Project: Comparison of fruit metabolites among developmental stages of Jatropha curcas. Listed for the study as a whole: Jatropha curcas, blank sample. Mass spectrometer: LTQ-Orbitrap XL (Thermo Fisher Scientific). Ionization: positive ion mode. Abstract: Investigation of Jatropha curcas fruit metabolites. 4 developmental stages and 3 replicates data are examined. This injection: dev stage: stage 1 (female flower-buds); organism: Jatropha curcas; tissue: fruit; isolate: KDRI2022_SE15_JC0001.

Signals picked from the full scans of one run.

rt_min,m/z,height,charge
5.75,399.145,4.5e5,1
5.75,130.050,4.2e5,-
5.75,366.080,4.1e5,-
5.75,448.166,3.6e5,1
5.75,106.051,3.4e5,-
5.75,278.064,2.8e5,-
5.75,462.146,2.7e5,-
5.75,171.017,2.4e5,-
5.75,395.059,2.4e5,-
5.75,163.071,2.3e5,-
5.75,624.199,2.2e5,-
5.75,377.042,1.8e5,-
5.75,379.039,1.7e5,-
5.75,211.093,1.6e5,-
5.75,204.027,1.6e5,-
5.75,210.977,1.3e5,-
5.75,423.939,1.1e5,-
5.75,336.140,1.0e5,-
5.75,498.960,8.9e4,-
5.75,295.024,8.1e4,-
5.75,200.076,7.9e4,-
5.75,298.097,7.6e4,-
5.75,393.091,7.2e4,-
5.75,303.119,6.3e4,-
5.78,188.067,3.2e5,-
5.78,216.063,3.0e5,-
5.78,198.097,2.2e5,-
5.78,164.055,2.1e5,-
5.78,393.001,2.0e5,-
5.78,399.090,1.2e5,-
5.78,286.044,1.1e5,-
5.78,265.112,1.1e5,-
5.78,192.087,9.8e4,-
5.78,490.978,8.9e4,-
5.78,170.056,8.7e4,-
5.78,243.027,7.4e4,-
5.78,441.101,5.9e4,-
5.78,475.177,5.8e4,-
5.80,140.011,4.3e5,-
5.80,181.071,3.3e5,-
5.80,394.075,3.2e5,-
5.80,476.161,3.2e5,-
5.80,172.001,2.7e5,-
5.80,314.108,2.6e5,-
5.80,490.141,1.9e5,-
5.80,306.059,1.8e5,-
5.80,341.030,1.8e5,-
5.80,259.129,1.7e5,-
5.80,277.140,1.5e5,-
5.80,173.021,1.3e5,-
5.80,652.194,1.2e5,-
5.80,232.022,1.1e5,-
5.80,305.134,8.7e4,-
5.80,361.134,8.6e4,-
5.80,504.041,8.5e4,-
5.80,512.023,7.9e4,-
5.80,135.042,7.5e4,-
5.80,451.934,6.9e4,-
5.80,234.109,6.3e4,-
5.80,109.029,6.2e4,-
5.83,104.107,5.0e5,-
5.83,159.042,2.1e5,-
5.83,280.114,1.0e5,-
5.83,323.977,9.3e4,-
5.83,244.998,9.1e4,-
5.83,156.042,7.0e4,-
5.86,252.144,3.1e5,1
5.86,147.082,2.1e5,-
5.86,130.048,1.5e5,-
5.86,147.085,1.5e5,-
5.86,407.106,1.3e5,-
5.86,147.069,1.1e5,-
5.86,492.156,1.0e5,-
5.86,320.965,9.9e4,-
5.86,418.942,7.9e4,-
5.86,130.052,7.8e4,-
5.86,189.135,7.6e4,-
5.86,380.986,7.2e4,-
5.89,148.074,4.7e5,1
5.89,527.056,2.6e5,-
5.89,331.102,2.1e5,-
5.89,101.071,1.8e5,-
5.89,429.079,1.6e5,-
5.89,167.022,1.5e5,-
5.89,172.072,9.3e4,-
5.89,706.252,9.1e4,-
5.89,489.100,9.1e4,-
5.89,813.299,8.6e4,-
5.89,169.059,8.4e4,-
5.89,391.123,7.1e4,-
5.89,404.140,6.0e4,-
5.91,102.055,4.4e5,-
5.91,132.066,3.9e5,-
5.91,505.188,3.4e5,1
5.91,636.199,2.5e5,1
5.91,134.081,2.4e5,-
5.91,397.075,1.7e5,-
5.91,291.130,1.1e5,-
5.91,393.127,9.6e4,-
5.91,811.283,9.4e4,-
5.91,560.183,9.3e4,-
5.91,261.030,6.2e4,-
5.94,113.000,2.6e5,-
5.94,503.172,2.5e5,1
5.94,489.193,1.6e5,-
5.94,309.058,1.5e5,-
5.94,592.209,9.6e4,-
5.94,130.047,8.4e4,-
5.94,222.029,8.0e4,-
5.94,245.983,7.2e4,-
5.97,250.140,4.4e5,-
5.97,297.202,3.6e5,-
5.97,622.219,3.3e5,1
5.97,395.059,2.2e5,-
5.97,290.064,1.2e5,-
5.97,634.219,7.7e4,-
5.97,754.262,6.9e4,-
5.99,460.166,4.5e5,1
5.99,284.134,2.6e5,-
5.99,206.102,2.6e5,-
5.99,462.182,2.4e5,-
5.99,207.134,2.4e5,-
5.99,170.058,2.2e5,-
5.99,105.104,1.4e5,-
5.99,300.129,1.1e5,-
5.99,105.068,8.8e4,-
5.99,344.155,7.3e4,-
5.99,142.027,6.9e4,-
5.99,350.121,5.9e4,-
5.99,198.933,5.8e4,-
6.02,446.187,5.7e5,1
6.02,636.235,2.8e5,1
6.02,504.156,1.8e5,-
6.02,608.239,1.7e5,-
6.02,148.063,1.4e5,-
6.02,1043.271,1.0e5,1
6.02,314.145,1.0e5,-
6.02,506.172,7.7e4,-
6.02,186.016,7.1e4,-
6.05,102.055,5.1e5,-
6.05,127.039,4.1e5,-
6.05,116.071,3.2e5,-
6.05,221.113,1.7e5,-
6.05,328.124,1.5e5,-
6.05,476.198,1.4e5,-
6.05,652.229,1.2e5,-
6.05,132.113,8.2e4,-
6.05,525.143,6.6e4,-
6.07,179.055,3.5e5,-
6.07,235.022,3.5e5,-
6.07,133.050,3.2e5,-
6.07,193.071,2.4e5,-
6.07,339.092,2.2e5,-
6.07,374.129,1.8e5,1
6.07,253.092,1.7e5,-
6.07,214.092,1.7e5,-
6.07,467.140,1.5e5,-
6.07,148.063,1.5e5,-
6.07,197.066,1.4e5,-
6.07,275.053,1.3e5,-
6.07,321.082,1.1e5,-
6.07,601.138,1.0e5,1
6.07,385.019,9.5e4,-
6.07,341.108,9.2e4,-
6.07,275.135,8.8e4,-
6.07,293.063,7.4e4,-
6.07,247.058,7.3e4,-
6.07,378.161,6.6e4,-
6.07,883.234,6.4e4,1
6.07,309.082,6.2e4,-
6.10,261.037,5.7e5,-
6.10,223.118,3.7e5,1
6.10,520.224,3.2e5,1
6.10,485.150,2.3e5,1
6.10,249.037,1.8e5,-
6.10,309.118,1.5e5,-
6.10,165.076,1.3e5,-
6.10,241.128,1.3e5,-
6.10,359.119,1.2e5,-
6.10,361.134,1.2e5,-
6.10,401.087,1.2e5,-
6.10,503.161,1.2e5,-
6.10,441.101,1.1e5,-
6.10,115.039,1.1e5,-
6.10,1022.342,9.6e4,-
6.10,550.234,9.6e4,-
6.10,344.119,9.2e4,-
6.10,536.219,8.0e4,-
6.10,563.229,7.6e4,-
6.10,288.129,7.6e4,-
6.10,390.124,6.1e4,-
6.10,270.101,5.9e4,-
6.13,515.137,1.7e5,-
6.13,936.341,1.7e5,1
6.13,550.198,1.3e5,-
6.13,957.271,1.1e5,-
6.13,118.061,1.1e5,-
6.13,376.145,1.1e5,-
6.13,871.270,9.5e4,-
6.13,147.065,9.4e4,-
6.13,248.124,8.8e4,-
6.13,262.103,8.8e4,-
6.13,355.124,8.1e4,-
6.13,148.057,6.4e4,-
6.13,205.071,6.3e4,-
6.16,223.081,3.6e5,-
6.16,219.170,3.4e5,-
6.16,439.142,2.6e5,1
6.16,862.304,1.9e5,1
6.16,850.341,1.8e5,1
6.16,776.304,1.7e5,1
6.16,244.095,1.6e5,-
6.16,833.315,1.3e5,-
6.16,540.947,1.0e5,-
6.16,238.092,9.9e4,-
6.16,621.182,8.3e4,-
6.16,157.050,6.6e4,-
6.19,522.203,4.4e5,1
6.19,271.081,4.3e5,-
6.19,342.140,4.2e5,-
6.19,221.066,4.1e5,1
6.19,266.124,3.6e5,-
6.19,702.267,3.2e5,1
6.19,185.045,2.9e5,-
6.19,239.076,2.4e5,-
6.19,160.061,2.3e5,-
6.19,259.081,2.3e5,-
6.19,281.123,1.9e5,-
6.19,487.166,1.7e5,-
6.19,307.102,1.7e5,-
6.19,505.177,1.6e5,-
6.19,253.071,1.5e5,-
6.19,345.139,1.3e5,-
6.19,298.062,1.2e5,-
6.19,649.219,1.2e5,-
6.19,362.166,1.1e5,-
6.19,167.034,1.0e5,-
6.19,210.097,1.0e5,-
6.19,113.023,9.5e4,-
6.19,596.240,9.4e4,-
6.19,797.233,8.6e4,-
6.19,155.034,8.5e4,-
6.19,385.171,6.8e4,-
6.19,684.256,6.8e4,-
6.19,226.129,6.7e4,-
6.19,864.321,6.5e4,-
6.19,667.230,5.8e4,-
6.21,203.053,5.1e5,-
6.21,361.154,4.9e5,-
6.21,277.032,3.4e5,-
6.21,134.056,3.3e5,-
6.21,175.108,2.3e5,-
6.21,179.129,1.9e5,-
6.21,380.108,1.6e5,-
6.21,372.119,1.4e5,2
6.21,414.046,1.3e5,-
6.21,162.113,1.3e5,-
6.21,723.196,1.1e5,-
6.21,547.145,1.1e5,-
6.21,325.121,1.1e5,-
6.21,475.088,9.3e4,-
6.21,383.095,7.9e4,-
6.21,152.585,7.8e4,-
6.21,390.161,7.3e4,-
6.21,685.241,6.1e4,-
6.24,228.108,3.7e5,-
6.24,290.076,3.5e5,2
6.24,117.030,3.3e5,-
6.24,282.087,3.1e5,-
6.24,565.156,2.1e5,-
6.24,310.113,1.8e5,-
6.24,135.040,1.3e5,-
6.24,325.105,1.1e5,-
6.24,176.078,9.6e4,-
6.24,249.072,8.3e4,-
6.24,306.093,7.0e4,-
6.24,443.098,6.6e4,-
6.24,192.055,6.3e4,-
6.24,296.134,6.0e4,-
6.26,204.092,3.9e5,-
6.26,159.077,3.0e5,-
6.26,135.065,2.7e5,-
6.26,371.077,9.2e4,-
6.26,264.108,6.8e4,-
6.26,187.037,6.7e4,-
6.29,332.155,5.0e5,1
6.29,117.055,4.5e5,-
6.29,310.136,3.7e5,-
6.29,353.085,3.6e5,1
6.29,315.129,3.3e5,1
6.29,679.216,2.3e5,1
6.29,205.084,1.8e5,-
6.29,123.065,1.4e5,-
6.29,288.071,1.0e5,-
6.29,265.139,8.2e4,-
6.29,608.204,7.3e4,-
6.29,143.082,6.7e4,-
6.32,427.095,3.8e5,1
6.32,235.093,2.3e5,-
6.32,192.087,2.2e5,-
6.32,199.044,2.0e5,1
6.32,178.059,1.8e5,-
6.32,214.051,1.7e5,-
6.32,158.081,1.6e5,1
6.32,195.088,1.5e5,-
6.32,295.024,1.5e5,-
6.32,242.043,1.4e5,-
6.32,162.076,1.3e5,-
6.32,407.166,1.3e5,-
6.32,651.221,1.0e5,-
6.32,448.203,9.8e4,-
6.32,105.055,7.6e4,-
6.32,116.053,7.6e4,-
6.32,767.232,7.6e4,-
6.32,898.443,7.5e4,2
6.32,375.099,5.9e4,-
6.34,322.136,2.7e5,-
6.34,681.231,2.4e5,1
6.34,144.066,1.1e5,-
6.34,489.168,1.0e5,-
6.34,229.130,8.5e4,-
6.34,148.043,7.1e4,-
6.34,251.034,7.0e4,-
6.34,635.189,6.5e4,-
6.37,332.145,2.6e5,-
6.37,637.205,2.2e5,-
6.37,499.106,1.5e5,-
6.37,280.103,1.1e5,-
6.37,262.103,8.7e4,-
6.37,186.076,8.1e4,-
6.37,351.069,7.9e4,-
6.37,129.068,7.7e4,-
6.37,461.173,6.8e4,-
6.39,182.048,5.0e5,-
6.39,461.150,2.7e5,1
6.39,478.177,2.1e5,-
6.39,341.066,1.7e5,-
6.39,203.150,1.0e5,-
6.39,1189.436,8.6e4,1
6.39,130.063,6.3e4,-
6.42,383.166,5.3e5,-
6.42,400.181,3.2e5,-
6.42,277.089,2.3e5,-
6.42,246.145,2.3e5,-
6.42,436.148,2.2e5,-
6.42,358.171,2.0e5,-
6.42,201.993,1.5e5,-
6.42,302.145,1.3e5,-
6.42,285.118,1.1e5,-
6.42,401.177,1.1e5,-
6.42,430.192,1.0e5,-
6.42,129.068,1.0e5,-
6.42,459.129,8.5e4,-
6.42,388.145,6.8e4,-
6.42,415.192,6.7e4,-
6.42,445.203,6.5e4,-
6.42,369.061,6.2e4,-
6.42,218.114,6.2e4,-
6.45,526.234,3.6e5,-
6.45,509.208,3.6e5,-
6.45,861.295,2.4e5,1
6.45,635.180,2.4e5,-
6.45,300.165,1.5e5,-
6.45,547.164,1.3e5,-
6.45,446.187,1.1e5,-
6.45,546.203,9.3e4,-
6.45,249.108,9.2e4,-
6.45,619.206,8.9e4,-
6.45,471.182,8.4e4,-
6.45,524.165,8.0e4,-
6.45,531.190,7.5e4,-
6.45,597.224,7.3e4,-
6.45,489.193,6.9e4,-
6.45,776.304,6.6e4,-
6.45,638.251,6.1e4,-
6.47,956.367,2.3e5,1
6.47,127.050,1.5e5,-
6.47,864.320,1.4e5,1
6.47,621.182,1.3e5,-
6.47,307.043,1.2e5,-
6.47,818.314,9.1e4,-
6.50,723.196,5.2e5,1
6.50,286.113,5.0e5,1
6.50,289.092,4.0e5,-
6.50,685.240,3.6e5,1
6.50,1386.500,2.6e5,1
6.50,402.161,2.4e5,-
6.50,269.087,2.3e5,-
6.50,505.177,2.2e5,1
6.50,523.187,1.9e5,1
6.50,707.222,1.8e5,1
6.50,1065.313,1.7e5,-
6.50,307.102,1.6e5,-
6.50,547.145,1.5e5,-
6.50,361.134,1.4e5,-
6.50,354.108,1.2e5,-
6.50,516.192,1.0e5,-
6.50,783.217,9.7e4,-
6.50,211.552,7.0e4,-
6.50,1206.439,6.9e4,-
